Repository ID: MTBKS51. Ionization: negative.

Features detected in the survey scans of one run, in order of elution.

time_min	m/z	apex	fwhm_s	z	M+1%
17.72	693.516	1.4e1	5	-	-
17.72	925.227	2.8e1	5	-	-
17.72	714.182	1.8e1	7	-	-
17.72	182.985	1.5e1	3	-	-
17.73	150.888	1.6e1	9	-	-
17.73	119.943	1.3e1	5	-	-
17.73	145.919	1.3e1	6	-	-
17.74	685.499	2.1e1	4	-	-
17.74	102.932	1.4e1	4	-	-
17.76	691.523	3.3e1	7	-	-
17.76	1013.603	2.4e1	3	-	-
17.76	184.865	1.4e1	3	-	-
17.76	168.990	1.4e1	4	-	-
17.77	713.171	3.0e1	3	-	-
17.77	293.183	2.3e1	3	-	-
17.78	695.540	3.2e1	7	-	-
17.78	218.824	2.1e1	9	-	-
17.80	135.897	4.0e1	3	-	-
17.84	142.942	4.1e1	3	-	-
17.85	143.868	3.5e1	3	-	-
17.85	205.838	2.6e1	2	-	-
17.86	190.833	4.7e1	4	-	-
17.86	307.750	3.6e1	4	-	-
17.86	290.752	1.6e1	4	-	-
17.88	239.801	3.9e1	3	-	-
17.88	118.900	3.1e1	3	-	-
17.89	157.861	3.3e1	5	-	-
17.89	384.678	2.1e1	3	-	-
17.90	159.860	2.5e1	3	-	-
17.90	118.933	1.4e1	4	-	-
17.91	279.766	4.2e1	4	-	-
17.91	122.894	3.3e1	8	-	-
17.92	421.787	2.4e1	11	-	-
17.93	743.563	2.2e1	4	-	-
17.93	745.517	1.8e1	5	-	-
17.94	138.871	3.9e1	4	-	-
17.94	103.921	3.8e1	10	-	-
17.94	642.622	3.5e1	5	-	-
17.94	644.621	3.4e1	3	-	-
17.94	172.866	4.4e1	6	-	-
17.94	324.768	4.3e1	4	-	-
17.94	134.877	4.0e1	6	-	-
17.94	572.683	3.2e1	3	-	-
17.94	318.785	2.4e1	5	-	-
17.94	368.757	2.1e1	5	-	-
17.94	519.659	2.0e1	6	-	-
17.94	123.901	1.3e1	3	-	-
17.95	208.834	3.6e1	7	-	-
17.95	135.903	3.4e1	7	-	-
17.95	732.580	2.8e1	5	-	-
17.95	564.685	2.1e1	3	-	-
17.95	182.857	1.9e1	3	-	-
17.95	738.550	1.8e1	4	-	-
17.96	469.782	4.4e1	6	-	-
17.96	704.603	2.3e1	3	-	-
17.96	611.708	2.3e1	4	-	-
17.96	593.633	1.9e1	4	-	-
17.96	493.720	1.4e1	6	-	-
17.97	671.619	3.0e1	3	-	-
17.97	363.789	2.1e1	5	-	-
17.97	504.721	1.9e1	3	-	-
17.97	784.545	1.5e1	4	-	-
17.98	654.641	4.6e1	7	-	-
17.98	560.683	4.5e1	5	-	-
17.98	420.786	4.3e1	9	-	-
17.98	182.898	3.7e1	2	-	-
17.98	706.598	2.8e1	5	-	-
17.98	761.562	2.7e1	3	-	-
17.98	303.860	1.5e1	8	-	-
17.99	493.710	2.2e1	4	-	-
17.99	290.799	2.2e1	4	-	-
17.99	289.799	2.1e1	3	-	-
17.99	162.935	1.7e1	4	-	-
18.00	537.709	3.8e1	12	-	-
18.00	611.691	3.1e1	5	-	-
18.00	335.793	3.1e1	4	-	-
18.00	759.566	2.8e1	4	-	-
18.00	443.755	2.3e1	6	-	-
18.00	756.550	1.4e1	7	-	-
18.00	145.932	3.9e1	7	-	-
18.00	380.794	1.5e1	6	-	-
18.00	101.941	1.2e1	5	-	-
18.01	636.627	1.9e1	5	-	-
18.02	422.785	2.2e1	4	-	-
18.02	708.593	2.1e1	8	-	-
18.02	378.787	2.0e1	5	-	-
18.02	410.760	1.6e1	4	-	-
18.02	668.632	1.2e1	4	-	-
18.03	615.706	4.0e1	3	-	-
18.03	687.636	2.9e1	5	-	-
18.03	726.583	2.3e1	5	-	-
18.03	655.648	2.2e1	6	-	-
18.03	219.868	1.8e1	3	-	-
18.03	640.630	1.8e1	3	-	-
18.03	522.713	1.5e1	4	-	-
18.03	629.649	1.2e1	4	-	-
18.04	671.637	4.2e1	9	-	-
18.04	424.778	3.9e1	11	-	-
18.04	558.680	2.5e1	4	-	-
18.04	772.567	1.5e1	4	-	-
18.04	436.732	1.4e1	4	-	-
18.04	806.566	1.2e1	5	-	-
18.04	344.851	1.2e1	4	-	-
18.04	129.935	8.1e0	4	-	-
18.05	145.929	4.2e1	7	-	-
18.05	658.657	2.6e1	4	-	-
18.05	697.595	2.4e1	3	-	-
18.05	261.869	2.1e1	6	-	-
18.05	335.795	2.2e1	3	-	-
18.05	621.633	2.1e1	6	-	-
18.05	542.708	1.9e1	3	-	-
18.06	364.789	4.4e1	9	-	-
18.06	379.783	3.5e1	11	-	-
18.07	336.851	4.0e1	7	-	-
18.07	480.726	2.2e1	4	-	-
18.08	528.683	1.4e1	3	-	-
18.08	387.786	9.0e0	4	-	-
18.10	571.710	1.7e1	3	-	-
18.10	362.795	1.7e1	5	-	-
18.10	186.880	1.4e1	4	-	-
18.10	558.690	8.1e0	5	-	-
18.10	541.700	3.0e1	4	-	-
18.10	206.969	1.8e1	4	-	-
18.10	376.793	1.2e1	3	-	-
18.10	490.709	1.0e1	3	-	-
18.11	174.879	3.6e1	4	-	-
18.11	319.802	1.4e1	5	-	-
18.11	833.548	1.2e1	3	-	-
18.11	718.629	1.1e1	5	-	-
18.12	100.930	1.7e1	4	-	-
18.12	190.877	1.5e1	6	-	-
18.12	761.563	1.3e1	5	-	-
18.12	449.714	1.0e1	4	-	-
18.13	568.707	2.0e1	5	-	-
18.13	377.800	1.6e1	4	-	-
18.13	422.786	1.3e1	4	-	-
18.13	105.939	1.0e1	6	-	-
18.14	103.921	2.3e1	19	-	-
18.14	582.663	1.5e1	7	-	-
18.14	176.854	5.2e0	5	-	-
18.15	336.857	2.3e1	4	-	-
18.15	183.014	2.2e1	12	-	-
18.15	560.661	1.2e1	5	-	-
18.16	379.780	2.7e1	3	-	-
18.16	525.714	2.5e1	4	-	-
18.16	537.716	1.8e1	4	-	-
18.16	596.630	8.1e0	5	-	-
18.16	288.799	4.1e0	3	-	-
18.16	174.876	3.5e1	14	-	-
18.16	145.932	3.0e1	7	-	-
18.16	291.803	1.0e1	4	-	-
18.16	656.627	9.5e0	3	-	-
18.16	333.790	9.1e0	4	-	-
18.16	275.804	7.1e0	3	-	-
18.17	152.897	1.8e1	4	-	-
18.17	509.729	7.0e0	3	-	-
18.18	171.875	9.1e0	4	-	-
18.18	482.723	8.2e0	4	-	-
18.19	152.893	2.3e1	5	-	-
18.19	206.912	9.1e0	4	-	-
18.20	420.780	2.0e1	4	-	-
18.20	467.776	1.1e1	6	-	-
18.20	391.770	9.1e0	6	-	-
18.20	100.956	9.1e0	3	-	-
18.20	414.769	8.1e0	3	-	-
18.21	134.864	1.2e1	6	-	-
18.21	722.584	9.1e0	5	-	-
18.21	145.881	5.7e0	5	-	-
18.22	262.853	3.8e1	3	-	-
18.22	358.814	7.1e0	3	-	-
18.23	144.947	9.1e0	6	-	-
18.23	447.721	7.1e0	5	-	-
18.23	772.518	4.1e0	2	-	-
18.24	525.722	1.9e1	5	-	-
18.24	537.710	1.2e1	6	-	-
18.24	416.802	6.6e0	3	-	-
18.25	152.897	2.9e1	5	-	-
18.25	539.712	9.1e0	5	-	-
18.26	252.826	9.1e0	7	-	-
18.26	132.867	7.1e0	8	-	-
18.27	263.869	4.6e1	3	-	-
18.27	352.847	2.5e1	7	-	-
18.27	541.708	1.5e1	6	-	-
18.27	134.990	1.0e1	3	-	-
18.27	253.832	7.1e0	4	-	-
18.27	128.924	8.1e0	3	-	-
18.27	162.982	8.1e0	5	-	-
18.28	146.891	7.4e0	8	-	-
18.28	182.897	6.1e0	7	-	-
18.28	632.619	3.0e0	6	-	-
18.29	134.986	1.3e1	9	-	-
18.29	100.933	1.3e1	4	-	-
18.30	365.782	6.1e0	4	-	-
18.30	395.788	6.1e0	6	-	-
18.31	308.858	9.1e0	6	-	-
18.31	206.918	5.1e0	4	-	-
18.32	100.954	1.0e1	3	-	-
18.32	613.677	9.1e0	2	-	-
18.32	480.712	9.1e0	4	-	-
18.32	336.780	8.1e0	5	-	-
18.32	101.932	6.1e0	6	-	-
18.32	174.945	3.0e0	5	-	-
18.32	152.895	2.1e1	8	-	-
18.32	183.015	1.6e1	3	-	-
18.32	145.873	8.1e0	2	-	-
18.32	454.754	6.1e0	4	-	-
18.33	453.776	2.1e1	5	-	-
18.33	129.881	1.4e1	5	-	-
18.34	408.806	7.1e0	5	-	-
18.34	576.641	5.1e0	4	-	-
18.35	145.929	1.9e1	10	-	-
18.35	234.912	6.3e0	7	-	-
18.35	165.899	3.6e0	4	-	-
18.36	218.867	2.5e1	5	-	-
18.36	572.699	6.1e0	7	-	-
18.37	160.895	7.1e0	4	-	-
18.37	138.013	6.1e0	6	-	-
18.37	305.859	5.1e0	3	-	-
18.37	290.790	5.1e0	4	-	-
18.38	541.697	7.8e0	4	-	-
18.38	459.736	7.1e0	4	-	-
18.38	230.861	6.1e0	4	-	-
18.38	574.671	3.3e0	6	-	-
18.39	101.942	6.1e0	8	-	-
18.39	640.619	4.1e0	6	-	-
18.40	117.940	5.4e0	4	-	-
18.41	352.853	1.6e1	4	-	-
18.41	469.780	1.0e1	5	-	-
18.42	136.908	8.5e0	5	-	-
18.42	572.672	6.1e0	4	-	-
18.43	136.914	9.1e0	6	-	-
18.43	192.921	3.0e0	5	-	-
18.43	143.894	2.0e0	2	-	-
18.43	262.855	2.5e1	6	-	-
18.43	134.871	1.4e1	5	-	-
18.43	162.888	1.2e1	6	-	-
18.43	219.868	6.1e0	2	-	-
18.43	164.888	4.1e0	5	-	-
18.43	114.948	4.1e0	8	-	-
18.44	125.873	4.1e0	4	-	-
18.45	206.976	1.1e1	4	-	-
18.47	683.600	3.0e0	5	-	-
18.47	750.603	2.0e0	4	-	-
18.48	130.925	4.1e0	5	-	-
18.48	569.678	3.0e0	5	-	-
18.48	138.004	2.0e0	4	-	-
18.49	217.860	2.6e1	8	-	-
18.49	156.896	8.1e0	9	-	-
18.49	208.834	7.1e0	5	-	-
18.49	584.680	5.1e0	3	-	-
18.49	508.768	4.1e0	7	-	-
18.49	218.866	1.9e1	4	-	-
18.49	116.924	1.1e1	4	-	-
18.49	115.922	6.1e0	4	-	-
18.49	175.848	3.2e0	3	-	-
18.49	718.652	3.0e0	5	-	-
18.49	191.930	3.0e0	2	-	-
18.50	263.862	2.5e1	7	-	-
18.50	387.787	6.1e0	3	-	-
18.50	656.718	5.1e0	5	-	-
18.50	323.838	2.0e0	5	-	-
18.52	162.985	1.0e1	10	-	-
18.52	616.692	5.1e0	2	-	-
18.52	125.873	5.1e0	3	-	-
18.53	174.873	1.4e1	5	-	-
18.53	134.989	1.4e1	11	-	-
18.53	100.952	7.1e0	4	-	-
18.53	566.713	7.1e0	3	-	-
18.54	159.890	9.1e0	6	-	-
18.54	658.632	4.1e0	4	-	-
18.54	611.723	4.1e0	2	-	-
18.54	103.950	3.0e0	8	-	-
18.54	603.676	3.0e0	5	-	-
18.54	379.778	1.1e1	3	-	-
18.55	162.894	1.2e1	11	-	-
18.55	152.890	1.2e1	3	-	-
18.55	542.720	6.1e0	6	-	-
18.55	161.887	5.1e0	4	-	-
18.55	141.931	3.0e0	3	-	-
18.56	235.926	6.1e0	3	-	-
18.56	525.714	6.1e0	2	-	-
18.56	138.907	5.1e0	2	-	-
18.56	178.860	5.1e0	5	-	-
18.57	572.690	6.1e0	3	-	-
18.57	401.819	6.1e0	4	-	-
18.57	138.013	4.1e0	3	-	-
18.58	190.926	4.3e1	3	-	-
18.58	134.867	1.5e1	21	-	-
18.58	144.906	3.0e0	4	-	-
18.59	116.929	1.3e1	12	-	-
18.59	127.876	4.1e0	4	-	-
18.59	614.653	3.0e0	5	-	-
18.60	162.982	1.4e1	7	-	-
18.60	656.703	6.2e0	2	-	-
18.60	170.830	4.1e0	4	-	-
18.60	254.834	3.0e0	4	-	-
18.60	469.770	8.1e0	3	-	-
18.60	554.716	2.0e0	6	-	-
18.61	190.929	2.4e1	4	-	-
18.61	206.974	1.6e1	10	-	-
18.61	145.928	1.3e1	6	-	-
18.61	718.628	5.1e0	5	-	-
18.62	100.932	6.1e0	5	-	-
18.63	103.919	1.4e1	16	-	-
18.63	344.855	6.1e0	3	-	-
18.63	614.653	3.0e0	5	-	-
18.64	183.012	2.0e1	12	-	-
18.64	178.979	1.0e1	4	-	-
18.64	186.862	4.1e0	4	-	-
18.65	115.916	5.1e0	4	-	-
18.65	157.929	3.0e0	3	-	-
18.65	599.707	3.0e0	3	-	-
18.65	611.687	2.0e0	4	-	-
18.66	263.867	2.0e1	5	-	-
18.66	105.935	6.1e0	3	-	-
18.66	278.847	6.1e0	7	-	-
18.66	351.812	3.0e0	4	-	-
18.66	300.868	2.0e0	5	-	-
18.66	759.563	2.0e0	5	-	-
18.66	166.878	2.0e0	4	-	-
18.68	101.938	4.1e0	6	-	-
18.69	118.941	4.1e0	6	-	-
18.70	132.868	1.4e1	7	-	-
18.70	127.873	3.0e0	3	-	-
18.71	218.868	1.7e1	12	-	-
18.71	159.887	9.9e0	7	-	-
18.71	128.930	3.0e0	4	-	-
18.71	185.879	3.0e0	3	-	-
18.71	175.876	2.0e0	4	-	-
18.72	118.992	8.1e0	7	-	-
18.72	136.908	6.1e0	4	-	-
18.72	158.892	4.1e0	3	-	-
18.72	208.836	2.0e0	5	-	-
18.73	190.925	2.7e1	10	-	-
18.74	303.795	3.0e0	5	-	-
18.75	183.018	2.4e1	4	-	-
18.76	140.895	3.0e0	9	-	-
18.76	180.896	1.1e1	5	-	-
18.77	363.793	2.0e0	2	-	-
18.79	134.865	1.2e1	9	-	-
18.80	162.894	1.5e1	4	-	-
18.80	180.901	1.0e1	4	-	-
18.80	115.918	7.1e0	6	-	-
18.81	188.932	6.1e0	4	-	-
18.81	440.824	2.0e0	5	-	-
18.81	182.891	2.0e0	10	-	-
18.82	112.983	4.1e0	4	-	-
18.82	299.817	3.0e0	4	-	-
18.82	145.935	9.4e0	7	-	-
18.82	101.942	6.8e0	5	-	-
18.83	134.987	1.2e1	6	-	-
18.83	134.865	1.2e1	9	-	-
18.84	116.925	1.7e1	9	-	-
18.84	469.781	6.1e0	3	-	-
18.85	263.866	1.7e1	13	-	-
18.85	130.892	4.1e0	4	-	-
18.86	150.909	8.1e0	4	-	-
18.86	100.936	8.1e0	7	-	-
18.87	164.895	6.1e0	5	-	-
18.87	315.748	2.0e0	3	-	-
18.87	183.015	1.8e1	14	-	-
18.87	126.875	6.1e0	7	-	-
18.87	128.928	5.1e0	4	-	-
18.87	374.787	3.0e0	5	-	-
18.88	132.870	9.1e0	5	-	-
18.88	496.718	5.1e0	9	-	-
18.89	146.937	3.2e1	6	-	-
18.89	116.928	1.8e1	2	-	-
18.89	172.871	7.9e0	3	-	-
18.90	162.841	3.0e0	6	-	-
18.91	118.993	8.1e0	4	-	-
18.91	230.868	3.0e0	5	-	-
18.92	173.875	1.6e1	8	-	-
18.92	123.899	2.0e0	5	-	-
18.92	103.952	2.0e0	4	-	-
18.93	377.792	3.0e0	5	-	-
18.93	117.938	8.1e0	3	-	-
18.93	165.899	6.1e0	4	-	-
18.93	162.835	4.1e0	5	-	-
18.94	161.899	6.1e0	7	-	-
18.94	171.878	3.0e0	4	-	-
18.96	134.870	1.0e1	9	-	-
18.97	137.005	4.1e1	3	-	-
18.97	217.859	1.8e1	5	-	-
18.98	103.920	1.4e1	4	-	-
19.00	206.976	1.9e1	4	-	-
19.01	190.927	1.5e1	5	-	-
19.01	156.897	8.1e0	2	-	-
19.01	275.023	2.0e0	4	-	-
19.02	146.941	2.0e1	4	-	-
19.02	178.976	1.1e1	6	-	-
19.02	233.904	3.0e0	3	-	-
19.03	164.893	7.1e0	10	-	-
19.03	541.751	3.0e0	4	-	-
19.03	138.885	2.0e0	3	-	-
19.04	138.017	4.1e0	4	-	-
19.04	135.906	3.0e0	6	-	-
19.05	229.017	5.1e0	5	-	-
19.05	144.949	2.0e0	5	-	-
19.05	138.910	2.0e0	4	-	-
